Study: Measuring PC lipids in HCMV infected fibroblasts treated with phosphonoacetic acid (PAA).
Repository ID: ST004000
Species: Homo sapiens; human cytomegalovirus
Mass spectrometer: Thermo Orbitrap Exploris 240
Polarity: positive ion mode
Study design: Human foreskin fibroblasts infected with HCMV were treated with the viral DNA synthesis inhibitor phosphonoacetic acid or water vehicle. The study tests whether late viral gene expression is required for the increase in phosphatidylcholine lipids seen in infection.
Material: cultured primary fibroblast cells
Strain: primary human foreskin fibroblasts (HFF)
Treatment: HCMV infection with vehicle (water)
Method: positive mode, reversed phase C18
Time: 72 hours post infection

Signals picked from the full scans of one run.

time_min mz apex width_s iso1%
21.48 591.436 1.1e5 44 -
21.48 726.502 7.9e4 33 -
21.49 872.651 1.1e5 24 -
21.49 496.420 1.0e5 28 -
21.49 733.452 9.8e4 34 -
21.49 453.478 9.0e4 13 -
21.49 217.107 8.7e4 8 -
21.49 226.159 6.8e4 8 -
21.49 220.206 6.6e4 12 -
21.51 467.493 9.6e4 40 -
21.51 562.402 8.4e4 39 -
21.51 680.702 7.9e4 36 -
21.53 210.205 3.0e5 389 -
21.53 550.259 7.5e4 11 -
21.53 221.117 7.2e4 38 -
21.54 521.772 1.5e5 47 -
21.54 453.367 9.2e4 16 -
21.54 641.887 8.6e4 9 -
21.56 479.894 8.5e4 57 -
21.57 535.824 1.1e5 33 -
21.57 306.290 8.1e4 15 -
21.57 545.439 7.8e4 16 -
21.57 251.164 7.4e4 19 -
21.59 705.420 1.0e5 21 -
21.59 422.839 7.1e4 21 -
21.61 300.072 7.1e4 39 -
21.62 237.196 7.9e4 47 -
21.64 559.493 1.1e5 14 -
21.64 578.441 8.0e4 18 -
21.64 262.050 7.8e4 13 -
21.64 862.647 7.6e4 13 -
21.64 530.420 7.3e4 22 -
21.66 908.259 9.3e4 6 -
21.66 451.375 7.6e4 7 -
21.66 223.180 7.1e4 21 -
21.66 307.136 6.9e4 12 -
21.67 482.891 8.0e4 43 -
21.67 581.830 7.4e4 19 -
21.67 575.175 7.3e4 10 -
21.69 444.405 8.9e4 21 -
21.69 738.550 8.6e4 29 -
21.69 707.491 8.2e4 9 -
21.69 556.255 7.2e4 26 -
21.70 467.837 2.6e5 38 -
21.70 820.521 1.1e5 46 -
21.70 545.439 6.9e4 16 -
21.70 780.569 6.7e4 22 -
21.72 481.889 3.5e5 92 -
21.72 724.534 9.8e4 40 -
21.72 691.405 9.3e4 28 -
21.72 596.608 8.9e4 53 -
21.72 512.415 8.8e4 44 -
21.72 438.379 8.2e4 20 -
21.72 379.014 8.1e4 35 -
21.72 712.486 7.3e4 11 -
21.72 530.869 7.3e4 19 -
21.74 511.847 2.1e5 16 -
21.74 573.900 1.7e5 56 -
21.74 419.316 1.2e5 55 -
21.74 753.568 9.6e4 27 -
21.74 685.436 6.6e4 8 -
21.75 248.025 8.2e4 24 -
21.77 513.842 7.3e5 109 -
21.77 589.760 8.1e4 21 -
21.78 217.107 7.0e4 15 -
21.78 733.452 6.5e4 8 -
21.80 285.154 2.0e5 20 -
21.80 707.491 7.4e4 9 -
21.80 556.442 7.3e4 14 -
21.82 298.211 7.0e4 11 -
21.83 548.328 1.5e5 5 -
21.83 363.944 1.1e5 68 -
21.85 476.307 4.5e5 6 25
21.85 832.505 1.8e5 4 -
21.85 920.557 1.6e5 5 -
21.85 432.280 1.5e5 8 -
21.85 453.478 7.7e4 17 -
21.86 520.332 7.2e5 6 27
21.86 592.354 1.6e5 5 -
21.86 1024.621 1.5e5 5 -
21.86 636.380 1.5e5 6 -
21.86 1112.674 1.4e5 6 -
21.86 876.531 1.3e5 5 -
21.86 1068.648 1.2e5 6 60
21.86 595.372 9.6e4 7 -
21.86 543.340 9.4e4 5 95
21.86 565.855 8.9e4 6 -
21.86 306.290 6.9e4 22 -
21.88 608.385 6.6e5 6 27
21.88 680.406 1.4e5 5 -
21.88 964.584 1.3e5 5 94
21.88 626.282 9.5e4 33 -
21.88 491.309 8.3e4 4 -
21.90 652.411 4.8e5 5 38
21.90 587.366 1.6e5 6 -
21.90 724.432 1.1e5 6 -
21.90 1008.610 1.1e5 4 -
21.90 513.322 8.0e4 8 -
21.90 1156.700 7.7e4 6 -
21.90 571.429 7.1e4 4 -
21.91 696.438 3.6e5 7 34
21.91 535.335 1.3e5 5 -
21.91 768.459 8.0e4 8 -
21.91 240.232 7.1e4 26 -
21.91 631.393 6.6e4 11 -
21.93 740.464 2.7e5 8 37
21.93 784.490 1.7e5 8 -
21.93 352.897 1.0e5 20 -
21.93 274.274 8.2e4 69 -
21.93 379.249 7.6e4 7 -
21.93 379.917 6.9e4 38 -
21.93 812.484 6.5e4 6 -
21.93 266.223 6.5e4 27 -
21.94 401.262 1.3e5 5 42
21.94 557.348 1.0e5 6 -
21.94 515.891 8.9e4 16 -
21.94 422.327 8.1e4 23 -
21.96 624.847 9.3e4 15 -
21.96 579.361 8.1e4 11 -
21.96 692.835 7.9e4 16 -
21.98 362.926 3.7e5 17 -
21.98 828.516 1.6e5 9 41
21.98 872.543 1.4e5 7 51
21.98 838.838 1.4e5 14 -
21.98 423.275 1.2e5 11 -
21.98 650.850 8.8e4 16 -
21.99 702.863 2.9e5 15 -
21.99 365.105 1.4e5 9 -
21.99 651.866 9.0e4 14 -
21.99 503.312 7.9e4 7 58
21.99 974.813 7.4e4 13 -
21.99 854.812 7.1e4 13 -
21.99 583.879 6.7e4 12 -
22.01 294.939 5.1e5 15 -
22.01 634.876 3.1e5 13 -
22.01 467.301 2.0e5 9 40
22.01 511.327 1.8e5 11 68
22.01 770.851 1.8e5 13 -
22.01 960.595 9.1e4 11 -
22.01 556.860 9.0e4 11 -
22.01 488.872 7.8e4 24 -
22.01 786.825 7.8e4 15 -
22.03 445.288 1.2e5 9 -
22.03 916.568 1.1e5 9 59
22.03 514.875 8.2e4 14 -
22.04 566.888 3.6e5 14 9
22.04 533.341 2.2e5 12 62
22.04 295.957 1.5e5 19 -
22.04 760.823 9.1e4 11 -
22.04 896.797 8.5e4 14 -
22.04 525.325 7.4e4 6 -
22.04 1048.648 6.5e4 13 -
22.06 226.952 2.6e5 14 -
22.06 498.901 2.4e5 14 -
22.06 489.314 2.2e5 12 39
22.06 744.851 7.0e4 9 -
22.06 261.131 6.9e4 17 -
22.07 555.354 2.2e5 13 70
22.07 497.382 1.1e5 13 -
22.07 582.862 9.7e4 18 -
22.07 547.338 8.4e4 9 -
22.09 577.367 2.0e5 12 59
22.09 599.380 2.0e5 14 59
22.09 378.900 8.8e4 25 -
22.09 828.810 8.3e4 13 -
22.09 718.837 7.5e4 17 -
22.11 621.393 2.0e5 12 59
22.11 643.406 1.5e5 17 104
22.11 584.357 7.9e4 6 -
22.11 687.934 7.7e4 15 -
22.12 709.446 6.9e4 15 -
22.14 431.237 1.8e5 14 -
22.14 665.419 1.5e5 10 72
22.14 310.913 8.3e4 20 -
22.15 790.559 1.0e5 29 -
22.15 527.927 6.9e4 9 -
22.17 323.965 6.9e4 12 -
22.20 687.433 9.4e4 15 38
22.22 230.211 7.9e4 42 -
22.25 379.014 1.6e5 6 -
22.25 262.050 1.4e5 11 -
22.35 216.196 9.3e4 50 19
22.35 393.066 7.2e4 14 -
22.36 760.585 6.0e5 3 59
22.36 786.601 3.1e5 4 59
22.36 788.616 2.8e5 7 43
22.36 732.554 1.7e5 6 40
22.36 758.570 1.5e5 9 45
22.36 746.570 8.0e4 6 -
22.36 813.683 7.7e4 6 -
22.36 746.604 7.0e4 7 -
22.75 467.837 1.7e5 11 -
22.75 481.889 1.1e5 15 -
22.80 513.842 5.1e5 13 16
22.80 485.811 1.4e5 12 -
22.80 470.812 1.2e5 7 14
22.80 471.796 1.2e5 14 -
22.80 453.785 1.1e5 13 12
22.80 511.847 9.6e4 12 -
22.80 453.858 6.6e4 10 -
22.82 379.014 1.2e5 10 14
22.82 350.982 8.9e4 16 -
22.82 393.066 6.9e4 15 15
23.23 350.982 9.8e4 14 -
23.40 467.837 1.6e5 4 -
23.40 481.889 9.9e4 5 -
23.42 485.811 3.3e5 4 14
23.42 470.812 2.2e5 4 -
23.42 453.785 2.2e5 4 -
23.42 471.795 2.0e5 4 -
23.42 511.847 1.6e5 4 22
23.42 531.853 1.1e5 4 -
23.42 573.900 9.3e4 4 -
23.42 439.806 7.9e4 4 -
23.42 503.822 7.2e4 5 -
23.53 513.842 8.2e5 4 14
23.53 485.811 3.6e5 3 -
23.53 471.796 2.9e5 4 -
23.53 467.837 2.6e5 4 -
23.53 470.811 2.3e5 3 15
23.53 453.785 2.2e5 3 -
23.53 439.806 1.7e5 5 -
23.53 511.847 1.3e5 6 -
23.53 350.982 1.2e5 5 -
23.53 408.787 1.2e5 7 -
23.53 453.858 1.1e5 5 -
23.53 531.853 1.1e5 7 -
23.53 481.889 1.0e5 5 -
23.53 503.822 8.2e4 8 -
23.53 573.900 8.0e4 7 -
23.53 410.788 6.8e4 4 -
23.53 363.790 6.5e4 8 -
23.63 485.811 2.1e5 4 16
23.63 471.796 1.7e5 4 -
23.63 467.837 1.6e5 4 -
23.63 453.785 1.3e5 4 -
23.63 439.806 9.1e4 5 -
23.63 453.858 8.4e4 5 -
23.63 481.889 6.8e4 4 -
23.65 513.842 4.5e5 4 17
23.65 470.812 1.8e5 3 -
23.65 350.982 1.2e5 4 -
23.65 511.847 8.0e4 5 -
23.83 513.842 6.0e5 4 -
23.83 485.811 3.0e5 4 -
23.83 470.812 2.1e5 4 -
23.83 471.796 1.5e5 4 -
23.83 379.014 1.3e5 4 -
23.83 531.853 7.6e4 4 -
23.92 350.982 1.7e5 6 -
23.94 485.811 6.8e5 4 -
23.94 467.837 4.4e5 4 9
23.94 450.358 4.2e5 4 29
23.94 284.295 3.9e5 4 18
23.94 439.806 3.3e5 4 -
23.94 471.796 3.2e5 4 17
23.94 453.785 3.1e5 4 -
23.94 481.889 2.9e5 4 -
23.94 338.342 2.5e5 4 33
23.94 511.847 2.3e5 4 -
23.94 470.811 2.3e5 4 13
23.94 453.858 1.8e5 4 -
23.94 408.787 1.7e5 5 -
23.94 379.014 1.7e5 5 13
23.94 531.853 1.6e5 5 -
23.94 366.373 1.3e5 6 -
23.94 483.816 1.3e5 5 -
23.94 503.822 1.2e5 5 -
23.94 663.453 1.2e5 4 49
23.94 573.899 1.1e5 6 -
23.94 521.772 1.1e5 6 -
23.94 467.802 1.0e5 3 -
23.94 481.817 9.3e4 6 -
23.94 469.800 8.1e4 6 -
23.94 435.322 7.3e4 4 37
23.94 680.480 7.1e4 7 -
23.94 465.842 6.8e4 12 -
23.94 451.790 6.5e4 4 -
24.12 481.889 8.1e4 10 -
24.12 408.787 6.6e4 5 -
24.20 485.811 3.6e5 4 -
24.20 471.796 3.1e5 4 12
24.20 467.837 3.1e5 4 -
24.20 439.806 2.1e5 4 -
24.20 453.785 1.9e5 4 -
24.20 453.858 1.7e5 5 -
24.20 481.889 1.5e5 4 -
24.20 408.787 1.0e5 4 -
24.20 489.806 8.5e4 6 -
24.20 503.822 8.3e4 5 -
24.20 521.772 7.4e4 4 -
24.38 470.812 8.3e5 4 15
24.38 471.796 6.3e5 4 10
24.38 453.785 6.1e5 4 12
24.38 467.837 5.0e5 4 15
24.38 350.982 3.6e5 6 10
24.38 511.847 3.3e5 4 18
24.38 439.806 3.0e5 4 10
24.38 379.014 2.5e5 7 11
24.38 408.787 2.1e5 4 -
24.38 453.858 2.0e5 6 -
24.38 481.889 2.0e5 4 -
24.38 531.853 1.7e5 4 -
24.38 483.816 1.7e5 4 -
24.38 503.822 1.7e5 4 -
24.38 468.816 1.7e5 5 -
24.38 393.066 1.4e5 4 -
24.38 322.951 1.4e5 6 -
24.38 545.869 1.3e5 4 -
24.38 488.822 1.2e5 6 -
24.38 530.869 1.1e5 5 -
24.38 469.800 1.0e5 6 -
24.38 451.790 1.0e5 4 38
24.38 573.900 9.0e4 4 -
24.38 465.842 8.7e4 8 -
24.38 507.793 8.2e4 7 -
24.38 425.827 8.2e4 7 -
24.38 365.034 8.1e4 8 -
24.38 489.806 8.1e4 9 -
24.38 437.811 7.2e4 5 -
24.38 363.790 7.1e4 8 -
24.38 517.837 6.6e4 6 -
24.77 330.845 8.5e4 23 -
24.90 470.812 2.0e5 7 -
24.90 531.853 7.9e4 27 -
24.93 453.858 1.3e5 23 -
25.06 408.787 1.0e5 14 -
25.08 439.806 2.0e5 18 -
25.55 363.790 7.0e4 15 -
25.61 485.811 5.5e5 6 12
25.61 471.796 3.4e5 8 -
25.61 467.837 3.4e5 8 15
25.61 453.785 2.7e5 7 -
25.61 470.812 2.6e5 5 -
25.61 439.806 2.1e5 10 12
25.61 511.847 1.8e5 5 16
25.61 481.889 1.6e5 8 12
25.61 453.858 1.6e5 8 18
25.61 408.787 1.2e5 9 -
25.61 531.853 1.1e5 6 -
25.61 521.772 1.0e5 4 -
25.61 503.822 9.5e4 10 15
25.61 483.816 9.4e4 8 -
25.61 570.713 8.4e4 4 -
25.61 507.793 7.9e4 6 -
25.61 545.869 6.9e4 6 -
25.87 612.182 6.9e4 142 51
25.90 471.796 7.7e5 4 7
25.90 481.817 7.6e5 4 -
25.90 470.812 7.4e5 4 16
25.90 511.847 5.6e5 4 15
25.90 439.806 5.6e5 4 8
25.90 467.801 5.1e5 4 -
25.90 481.889 4.5e5 4 12
25.90 483.816 4.0e5 4 -
25.90 453.858 4.0e5 4 -
25.90 509.848 3.8e5 6 -
25.90 531.853 3.4e5 4 15
25.90 408.787 3.1e5 4 -
25.90 379.014 3.1e5 6 9
25.90 573.900 2.9e5 4 -
25.90 350.982 2.8e5 7 19
25.90 570.712 2.8e5 4 -
25.90 451.789 2.2e5 4 -
25.90 503.822 2.1e5 4 -
25.90 521.772 2.0e5 4 -
25.90 363.790 1.9e5 4 -
25.90 507.793 1.7e5 4 -
25.90 545.869 1.7e5 4 -
25.90 469.800 1.7e5 4 24
25.90 425.827 1.6e5 4 -
25.90 465.841 1.6e5 5 -
25.90 468.816 1.5e5 4 -
25.90 322.951 1.5e5 7 -
25.90 463.843 1.4e5 9 -
25.90 530.869 1.2e5 5 -
25.90 393.066 1.2e5 5 -
25.90 489.806 1.2e5 4 -
25.90 410.788 1.2e5 4 -
25.90 437.810 1.1e5 4 -
25.90 365.034 1.1e5 4 -
25.90 426.798 9.3e4 5 -
25.90 466.818 9.3e4 6 -
25.90 451.862 8.8e4 9 -
25.90 517.837 8.8e4 5 -
25.90 535.824 8.3e4 4 -
25.90 488.822 7.9e4 5 -
25.90 581.830 7.5e4 6 -
25.90 584.764 7.4e4 7 -
25.90 262.050 7.4e4 6 -
25.90 422.839 7.2e4 4 -
25.90 348.987 6.5e4 6 -
26.13 350.982 2.0e5 10 -
26.15 408.787 1.4e5 10 -
26.15 425.826 7.3e4 11 -
26.16 453.785 2.5e5 9 12
26.16 363.790 7.3e4 10 -
26.19 513.842 7.8e5 9 18
26.19 485.811 4.9e5 9 14
26.19 467.837 3.9e5 9 -
